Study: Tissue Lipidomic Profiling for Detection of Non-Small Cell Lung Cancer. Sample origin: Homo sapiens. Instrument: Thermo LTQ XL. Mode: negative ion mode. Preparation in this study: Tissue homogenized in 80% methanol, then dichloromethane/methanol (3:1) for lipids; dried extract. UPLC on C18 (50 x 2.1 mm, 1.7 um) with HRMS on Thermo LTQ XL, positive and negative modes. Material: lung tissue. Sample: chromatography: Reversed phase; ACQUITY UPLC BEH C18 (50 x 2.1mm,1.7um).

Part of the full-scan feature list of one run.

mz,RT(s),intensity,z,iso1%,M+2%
887.7212,857,1.0e6,1,56,15
694.6352,859,2.4e7,1,50,13
762.6219,859,4.7e6,1,53,-
684.6062,859,3.3e6,1,49,33
711.6248,860,1.8e6,1,47,-
1009.7463,860,6.2e5,1,64,23
983.7309,860,5.8e5,1,59,24
828.6478,861,1.1e6,1,49,15
112.9839,864,2.2e6,-,-,-
708.6503,871,1.0e6,1,49,13
764.6361,874,1.2e6,1,44,12
697.6537,874,1.2e6,1,27,4
112.9840,883,2.6e6,-,-,-
248.9597,891,2.1e6,1,5,-
112.9840,908,1.4e6,-,-,-
112.9840,923,1.4e6,-,-,-
112.9840,936,1.8e6,-,-,-
181.0705,938,8.0e5,1,7,-
112.9840,940,2.0e6,-,-,-
112.9840,948,2.2e6,-,-,-
112.9840,955,2.9e6,-,-,-
181.0705,958,1.1e6,1,8,-
206.9716,958,7.3e5,-,-,-
170.8319,959,1.3e6,1,5,46
168.8349,959,8.0e5,-,-,-
112.9840,961,4.0e6,-,-,-
124.9977,961,1.4e6,1,5,-
197.9620,963,9.7e5,1,3,-
112.9840,977,3.5e6,-,-,-
124.9977,982,8.7e5,-,-,-
112.9840,990,3.2e6,-,-,-
124.9977,995,6.9e5,-,-,-
124.9977,1005,6.7e5,-,-,-
112.9840,1027,3.0e6,-,-,-
124.9977,1030,6.3e5,-,-,-
112.9840,1031,2.8e6,-,-,-
112.9840,1039,2.9e6,-,-,-
112.9840,1046,2.9e6,-,-,-
